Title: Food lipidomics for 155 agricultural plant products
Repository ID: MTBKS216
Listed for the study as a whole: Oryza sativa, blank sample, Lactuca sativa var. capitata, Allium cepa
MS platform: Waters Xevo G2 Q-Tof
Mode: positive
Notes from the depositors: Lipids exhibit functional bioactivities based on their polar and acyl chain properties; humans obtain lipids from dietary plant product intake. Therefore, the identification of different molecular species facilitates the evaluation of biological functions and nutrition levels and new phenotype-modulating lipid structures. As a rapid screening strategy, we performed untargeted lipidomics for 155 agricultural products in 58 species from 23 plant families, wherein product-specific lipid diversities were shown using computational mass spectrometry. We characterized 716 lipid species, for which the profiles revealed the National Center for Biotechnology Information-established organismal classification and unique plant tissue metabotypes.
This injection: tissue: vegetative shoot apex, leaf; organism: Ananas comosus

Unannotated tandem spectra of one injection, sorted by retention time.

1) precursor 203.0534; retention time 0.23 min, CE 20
109.0304 100
166.0957 73

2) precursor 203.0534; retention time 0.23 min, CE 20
116.0646 53
119.0461 67
127.0373 50
145.0553 100

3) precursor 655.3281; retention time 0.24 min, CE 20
109.0279 100
110.0323 7
115.0387 6
127.0391 67
145.0410 22
145.0505 43
163.0596 11
169.0494 93
170.0460 12
173.1306 9
211.0614 13
271.0802 19
331.1034 24
435.3236 85
436.3225 9
436.3394 13
453.3399 48
454.3392 15

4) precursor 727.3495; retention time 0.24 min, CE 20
103.0371 11
109.0283 70
127.0385 100
145.0531 56
163.0630 34
169.0483 76
177.0584 9
205.0736 9
271.0771 19
289.0906 14
307.1080 19
331.0983 24
332.1033 8
435.3188 38
435.3387 14
453.3347 25
454.3408 13
469.3346 9

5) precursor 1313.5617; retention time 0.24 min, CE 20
814.0279 1
868.3924 1
1102.4045 1
1105.7124 1
1313.5577 100

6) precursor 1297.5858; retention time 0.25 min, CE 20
307.1017 1
331.1120 1
436.3423 1
437.3185 1
454.3482 1
711.4089 1
857.8226 1
973.4805 1
1008.5557 1
1136.6244 1
1207.8760 1
1297.5907 100

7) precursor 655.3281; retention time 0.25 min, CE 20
109.0273 100
127.0402 36
145.0509 35
163.0612 7
169.0509 86
176.1526 9
211.0662 10
218.2040 7
271.0799 10
320.0625 13
331.0989 27
331.1175 9
332.1085 6
435.3253 40
436.3246 13
453.3242 10
453.3460 17
454.3445 7

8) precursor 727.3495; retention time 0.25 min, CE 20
103.0386 20
109.0318 55
127.0402 32
145.0476 67
163.0634 11
164.0599 9
169.0392 28
169.0509 100
211.0622 9
271.0811 24
286.2235 11
289.0950 9
307.1052 19
331.0903 19
435.3184 63
436.3147 9
453.3228 14
453.3445 9

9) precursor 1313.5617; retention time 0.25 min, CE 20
1253.5153 1
1290.8839 1
1305.5596 2
1311.6030 1
1313.5621 100

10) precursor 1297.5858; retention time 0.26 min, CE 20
109.0248 1
370.8204 1
376.1268 1
408.3264 1
454.3237 1
455.3591 1
456.3308 1
469.1679 1
679.0648 1
695.8514 1
863.6812 1
973.4482 1
984.4842 1
993.3748 1
1120.8975 1
1137.6168 1
1183.0258 1
1297.5815 100

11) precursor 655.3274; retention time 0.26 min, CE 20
109.0286 100
127.0380 34
127.0449 9
139.0394 17
145.0500 23
169.0477 64
183.1066 16
211.0608 12
211.0702 21
259.1629 15
266.0939 13
331.1075 27
435.3207 47
435.3485 9
436.3325 10
453.3320 30
454.3448 16
470.2233 10

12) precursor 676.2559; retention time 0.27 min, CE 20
127.0419 6
169.0461 12
177.0579 8
201.1713 9
205.0422 11
205.0774 10
211.0563 5
273.0434 9
282.0487 9
293.0736 7
332.0859 6
339.0962 7
347.0981 7
369.1209 9
411.0967 7
441.1516 10
442.9553 7
676.2639 100

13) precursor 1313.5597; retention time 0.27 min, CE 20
453.3542 1
989.4324 1
1289.9620 3
1311.5635 1
1313.5657 100

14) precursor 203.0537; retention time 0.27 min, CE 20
101.0147 36
115.0525 60
116.0619 66
118.0641 47
119.0514 38
119.0732 53
129.0692 38
130.0620 42
133.0644 38
142.0640 100
193.9048 36

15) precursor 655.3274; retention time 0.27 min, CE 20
109.0205 18
109.0285 100
110.0332 11
127.0374 29
139.0380 13
145.0450 19
145.0507 54
163.0561 16
169.0491 51
170.0536 13
201.1661 12
211.0627 13
241.1956 11
271.0865 16
435.3299 49
436.3489 11
453.3273 15
453.3535 11

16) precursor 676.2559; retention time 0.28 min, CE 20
109.0210 36
109.0304 44
133.0813 29
140.0525 36
141.0488 27
145.0536 64
205.0742 68
253.1614 28
263.1066 41
277.9545 29
323.1069 41
331.1042 32
347.0887 61
348.1039 27
357.0973 100
556.2322 41
644.2500 41
671.5988 44

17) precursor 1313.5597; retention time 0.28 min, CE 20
906.7769 1
989.4161 1
1205.5526 1
1290.1798 2
1311.5662 1
1311.6298 1
1313.5588 100

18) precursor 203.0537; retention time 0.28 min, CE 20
109.0587 30
115.0549 21
118.0668 59
122.0986 19
132.0838 28
135.0443 36
144.0822 19
145.0871 100
146.0613 29
147.9562 21
161.0588 33
173.0390 36
176.0766 20

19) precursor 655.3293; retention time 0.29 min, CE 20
109.0282 100
110.0346 11
127.0410 23
139.0360 9
145.0488 19
146.0616 8
163.0575 7
169.0457 48
169.0567 47
170.0415 25
331.0935 12
435.3139 27
435.3472 13
436.3423 9
437.3325 9
453.3195 9
453.3422 22
559.6446 8

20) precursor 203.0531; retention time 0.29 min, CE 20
105.0701 28
127.0565 28
131.0495 49
142.0609 45
147.0585 33
147.0857 35
156.9286 100

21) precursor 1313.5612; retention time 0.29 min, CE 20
157.0545 1
359.1466 3
741.2296 1
817.9387 1
989.4221 1
989.4615 2
990.4688 1
1188.7322 1
1311.5859 1
1313.5616 100

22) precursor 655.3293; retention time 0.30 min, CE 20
109.0279 100
109.0368 13
127.0399 61
133.0971 10
139.0358 11
163.0565 16
169.0408 15
169.0508 63
227.1772 10
271.0903 26
331.1001 10
379.2720 10
390.3061 16
425.3423 13
435.3291 79
437.3111 10
453.3321 43
454.3409 13

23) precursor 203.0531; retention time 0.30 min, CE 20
103.0544 91
105.0619 48
109.1046 100
118.0727 48
119.0688 84
119.0808 55
142.0674 52
143.0767 61
145.0945 89
149.0947 45
161.0606 55

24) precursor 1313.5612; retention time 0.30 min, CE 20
334.3576 1
628.0505 1
641.2933 1
739.7947 1
861.3513 1
988.5222 1
989.4310 1
990.4510 1
995.5567 1
1027.4806 1
1205.9434 1
1273.1893 1
1286.5651 2
1289.0199 1
1310.5696 1
1311.5527 2
1311.6145 4
1313.5638 100

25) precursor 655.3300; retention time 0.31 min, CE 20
109.0288 100
110.0285 9
127.0393 22
127.0474 16
133.1020 6
145.0426 8
145.0532 23
147.1108 43
163.0630 11
169.0473 22
169.0557 8
271.0769 16
307.2501 6
331.1003 7
435.3379 26
436.3301 11
453.3307 44
454.3350 36

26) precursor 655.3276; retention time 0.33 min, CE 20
109.0234 42
109.0287 100
127.0348 16
127.0431 11
145.0519 61
163.0602 13
169.0496 81
173.1375 12
177.1318 30
211.0584 13
271.0844 11
331.0965 55
342.0863 8
363.2657 15
435.3135 52
435.3347 40
436.3066 14
453.3358 64

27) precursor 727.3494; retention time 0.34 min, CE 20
103.0391 11
109.0303 67
127.0389 100
145.0491 25
163.0543 6
169.0492 48
211.0605 7
211.1469 8
271.0746 14
289.1076 6
327.2440 6
331.0863 9
331.1034 6
435.3309 11
436.3318 12
453.3190 8
453.3374 24
567.3346 21

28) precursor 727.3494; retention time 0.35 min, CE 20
103.0375 25
109.0291 26
109.0352 14
110.0351 11
127.0378 100
145.0383 21
145.0505 36
163.0623 13
169.0429 22
169.0522 64
205.0640 11
271.0815 16
289.0828 21
331.1049 33
335.2679 16
435.3247 33
453.3223 18
453.3495 27

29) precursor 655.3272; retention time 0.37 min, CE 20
109.0279 93
137.0574 14
145.0494 35
158.9191 14
169.0496 100
173.1430 17
199.1590 14
211.0556 17
259.1705 13
300.2264 18
331.0918 17
332.1080 27
417.3040 23
435.3362 36
436.3319 13
437.3267 21
453.3324 69
453.3621 18

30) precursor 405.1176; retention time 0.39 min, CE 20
183.0222 24
258.0481 18
286.0426 12
299.0539 43
315.0519 22
326.0411 13
341.0587 12
347.0795 49
355.0431 15
357.0530 61
359.0732 18
372.0798 21
375.0697 79
376.0794 14
389.0818 86
390.0961 54
391.1043 17
405.1228 100

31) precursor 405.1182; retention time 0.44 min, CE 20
167.0671 41
231.0229 25
271.0418 17
299.0583 24
329.0731 16
330.0723 17
332.0573 16
347.0744 18
356.0583 18
357.0560 23
360.0356 15
360.0737 15
372.0895 18
374.8973 23
375.0793 31
389.0878 70
390.0843 22
405.1223 100

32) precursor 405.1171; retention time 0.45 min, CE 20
183.0334 41
256.0322 35
260.0724 33
285.0736 23
286.0420 33
312.0213 45
314.0401 28
329.0790 18
347.0791 37
357.0676 28
372.0826 21
373.0834 17
375.0764 18
389.0843 83
389.1054 21
389.2562 57
390.0762 23
405.1139 100

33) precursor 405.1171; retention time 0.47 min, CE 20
172.9802 9
197.0574 16
280.0385 10
312.0686 16
316.0995 11
326.0361 15
328.0467 8
344.0519 10
347.0774 18
357.0397 12
357.0620 13
358.0714 12
372.0821 20
375.0796 10
376.0711 10
389.0838 25
390.0924 31
405.1111 100

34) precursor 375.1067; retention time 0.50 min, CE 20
187.0697 55
271.0557 26
299.0540 16
302.0497 19
314.0352 49
315.0409 23
316.0528 25
317.0639 33
327.0479 34
328.0588 15
330.0081 34
341.0627 17
345.0632 100
346.0552 30
346.0749 27
359.0698 21
360.0810 94
361.1011 43

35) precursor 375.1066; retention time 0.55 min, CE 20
239.0316 29
271.0549 25
286.0325 23
287.0529 17
313.0321 17
314.0422 76
315.0337 18
316.0427 52
345.0590 100
345.0793 20
346.0618 24
349.7439 38
359.0535 19
359.0739 43
359.0934 24
360.0804 58
361.0942 20
375.1040 89

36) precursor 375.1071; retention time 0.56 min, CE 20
231.0757 14
271.0636 40
275.0514 15
289.0624 29
289.0790 18
314.0526 100
317.0766 19
327.0477 55
328.0609 59
343.0287 21
345.0587 77
346.0601 22
346.0852 19
359.0764 22
360.0669 81
360.0860 53
361.0655 18
361.0900 13

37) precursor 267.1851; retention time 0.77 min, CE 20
108.0687 12
118.0662 9
139.0543 12
140.0474 22
166.0663 56
167.0729 25
169.0886 16
170.0891 5
181.0808 12
182.0891 12
183.0945 29
184.1015 100
185.1080 20
210.1055 4
210.1174 9
211.1250 24
211.1393 6
212.1209 5

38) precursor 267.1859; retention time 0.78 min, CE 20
107.0589 8
118.0583 7
129.0757 9
139.0589 17
140.0492 10
140.0647 13
166.0676 64
167.0778 28
168.0759 7
169.0914 14
182.0780 13
182.0884 18
183.0957 100
184.1006 89
185.1086 13
211.1147 8
211.1275 34
267.1820 11

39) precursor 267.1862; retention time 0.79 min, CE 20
139.0552 13
164.0565 18
166.0692 100
167.0669 25
168.0824 24
169.0882 21
181.0677 16
182.0833 39
182.0977 12
183.0757 17
183.0906 67
183.1032 15
184.0945 38
184.1025 75
185.1080 21
211.1260 45
253.1702 12
267.1895 15

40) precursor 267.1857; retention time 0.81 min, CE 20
108.0629 7
118.0642 6
119.0733 7
166.0665 100
167.0745 49
167.0881 16
168.0713 9
168.0794 8
182.0815 22
182.0909 15
183.0935 38
183.1033 18
184.0954 25
184.1038 17
185.1033 11
194.0937 8
211.1227 20
253.1626 7

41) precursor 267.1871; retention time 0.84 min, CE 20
107.0624 9
118.0608 9
130.0761 24
139.0529 8
156.0875 10
166.0688 100
167.0732 52
168.0814 24
169.0897 12
182.0815 19
183.0872 27
183.0965 18
184.0941 12
184.1042 48
184.1213 9
185.1008 10
211.1217 57
267.1895 10

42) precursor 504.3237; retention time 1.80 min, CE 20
263.0477 48
264.0520 4
319.1129 78
375.1697 100
376.1789 21
377.1588 4
379.8314 3
431.1634 4
431.2194 16
431.2410 39
431.4746 3
432.2334 7
432.2495 5
433.2512 5
487.3015 30

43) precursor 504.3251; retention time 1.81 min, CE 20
263.0431 51
264.0506 6
319.1062 65
320.1235 4
375.1710 100
376.1536 8
376.1830 14
377.2725 4
431.2352 13
432.2346 5
487.3001 27
488.3079 9

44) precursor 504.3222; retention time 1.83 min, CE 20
263.0423 17
263.0529 34
264.0490 4
319.1108 57
319.1337 3
320.1297 5
375.0609 3
375.1721 100
375.1846 37
376.1617 8
376.1789 30
431.2216 28
431.2430 25
432.2339 5
432.2610 4
433.2255 4
487.2984 28
488.3032 4

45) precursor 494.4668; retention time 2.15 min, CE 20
156.1386 100
156.1491 17
262.2036 3
308.2895 21
322.3211 4
339.3373 13
339.3573 3
494.4678 69

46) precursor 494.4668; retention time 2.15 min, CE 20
156.1327 44
156.1400 100
157.1408 17
308.2937 23
339.3259 7
494.4614 90

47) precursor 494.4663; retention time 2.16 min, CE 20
156.1398 100
157.1415 14
187.1834 4
283.2638 9
308.2920 20
309.2845 3
339.3483 6
340.3507 6
494.4614 56

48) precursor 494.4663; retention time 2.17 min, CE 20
153.0675 9
156.1389 100
157.1407 10
157.1483 6
166.0879 3
284.2773 5
308.2935 11
309.3016 6
339.3328 7
341.3639 5
494.4664 72

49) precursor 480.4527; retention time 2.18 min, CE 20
112.1136 6
156.1399 100
157.1405 13
308.2982 14
309.2948 6
462.4582 4
480.4512 79

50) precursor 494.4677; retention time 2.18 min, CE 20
133.0922 6
156.1407 100
157.1333 4
157.1422 6
243.1112 14
283.2680 15
310.3208 6
339.3343 4
341.3538 10
494.4708 29

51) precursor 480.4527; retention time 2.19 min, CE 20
129.1314 4
156.1404 100
157.1368 5
157.1471 6
308.2746 3
308.2987 9
309.2893 5
463.4181 3
480.4538 74

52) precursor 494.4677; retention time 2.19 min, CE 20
156.1409 100
157.1456 9
283.2671 21
310.2908 4
310.3109 6
494.4618 16

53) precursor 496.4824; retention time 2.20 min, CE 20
128.1166 3
133.0907 5
156.1390 100
157.1438 8
283.2565 44
283.2665 27
284.2577 14
310.3112 8
341.3345 18
496.4789 71

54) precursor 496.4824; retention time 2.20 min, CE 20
109.0957 3
156.1390 100
157.1427 8
283.2549 13
283.2662 30
284.2654 6
284.2791 5
310.3095 9
341.3305 7
341.3560 6
380.2559 8
496.4829 55

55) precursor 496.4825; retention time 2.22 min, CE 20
131.0776 5
133.0882 6
133.0962 3
144.9766 5
156.1398 100
157.1437 14
177.1216 4
283.2609 64
284.2645 4
310.2962 15
310.3160 8
311.3043 5
311.3180 5
341.3514 13
341.3715 4
496.4843 86

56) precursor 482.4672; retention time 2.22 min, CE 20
156.1401 100
157.1358 7
157.1451 5
310.3024 6
310.3178 4
465.4373 5
482.4670 71

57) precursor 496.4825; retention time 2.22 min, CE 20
131.0763 4
133.0814 5
133.0892 14
156.1324 41
156.1426 94
157.1466 4
175.1021 4
283.2261 4
283.2606 71
284.2622 17
284.2778 4
310.3065 9
341.3488 17
342.3573 3
460.2781 3
496.4819 100

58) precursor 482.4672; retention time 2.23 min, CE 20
156.1397 100
157.1432 8
310.3082 13
482.4662 64

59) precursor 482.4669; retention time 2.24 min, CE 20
156.1404 100
157.1403 5
157.1474 5
310.3130 7
367.3832 3
464.4592 3
465.4483 3
482.4666 88

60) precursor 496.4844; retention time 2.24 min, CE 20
109.0967 3
128.1039 4
133.0840 9
137.1369 9
155.0775 4
156.1197 13
156.1399 100
157.1432 12
170.1503 3
282.1583 5
283.2570 17
283.2708 18
283.2809 5
284.2553 6
284.2755 6
341.3512 9
496.4806 62

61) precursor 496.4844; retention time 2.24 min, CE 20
125.1078 6
133.0879 16
156.1177 4
156.1404 100
157.1470 8
158.1377 13
158.1673 4
177.1161 6
221.1517 7
224.0577 5
239.2413 5
283.2633 48
284.2680 8
310.3105 6
341.3368 10
341.3552 8
343.7425 6
446.4077 4

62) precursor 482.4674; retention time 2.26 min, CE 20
156.1027 11
156.1400 100
157.1418 12
173.1632 3
465.4632 4
482.4698 99

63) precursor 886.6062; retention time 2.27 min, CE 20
155.0708 4
177.1209 3
241.1198 4
283.2609 100
284.2675 16
287.1475 6
416.8645 16
586.4155 3
690.7023 4
870.5718 4
886.6078 18

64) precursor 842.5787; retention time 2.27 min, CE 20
283.2649 100
284.2499 5
284.2673 17
825.5555 8

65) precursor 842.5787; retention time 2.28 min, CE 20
133.0850 4
134.0852 4
283.2639 100
284.2701 28
305.1541 9
825.5269 4
825.5655 12
826.5523 5
842.5828 16

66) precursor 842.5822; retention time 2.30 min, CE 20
111.0431 4
283.2644 100
284.2630 24
288.1612 14
571.3433 5
825.5551 12
826.5524 6
827.5569 5
842.5776 39

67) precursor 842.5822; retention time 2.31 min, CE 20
133.0887 9
155.0729 5
282.7045 3
283.2404 8
283.2610 100
283.2832 7
284.2667 32
287.1298 3
309.2769 4
327.2815 4
393.2141 4
415.1782 3
751.7029 8
825.5557 14

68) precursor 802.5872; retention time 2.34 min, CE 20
133.0883 5
177.1104 3
283.2655 100
284.2623 22
785.5638 4
786.5624 4
802.5887 14

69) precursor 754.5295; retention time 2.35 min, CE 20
133.0855 6
173.0674 5
283.2674 100
284.2691 24
311.3050 6
501.1148 4
738.5078 6
741.5596 9
754.5341 5

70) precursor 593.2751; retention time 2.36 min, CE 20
283.2575 2
431.1787 2
433.2481 2
434.2446 2
446.1995 2
447.2180 2
448.2111 2
453.2011 2
460.2253 9
461.2301 7
461.2505 3
463.9146 3
478.3963 2
533.2539 22
533.2845 3
534.2551 13
535.2590 3
593.2751 100

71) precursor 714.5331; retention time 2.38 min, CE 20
133.0846 11
283.2623 100
284.2653 25
311.2939 12
697.5164 4
714.5371 7

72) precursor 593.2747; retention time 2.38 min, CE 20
419.1904 5
431.1911 4
447.1804 3
448.2222 4
460.2044 3
461.2276 5
461.2507 6
477.2470 4
499.2064 5
505.2273 4
533.2194 4
533.2574 31
534.2433 9
534.2656 7
535.2728 15
561.2552 4
581.0784 10
593.2732 100

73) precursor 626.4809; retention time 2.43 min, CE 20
283.2624 100
284.2618 23

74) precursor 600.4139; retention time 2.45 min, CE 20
107.0842 39
121.0985 76
122.1022 33
131.0799 66
145.0927 100
145.1027 58
151.0334 53
157.1024 57
169.0983 54
183.8723 31
197.1332 37
209.1363 38
211.1509 36
233.1561 40
241.1889 36
247.2406 35
261.1616 32
295.1455 70
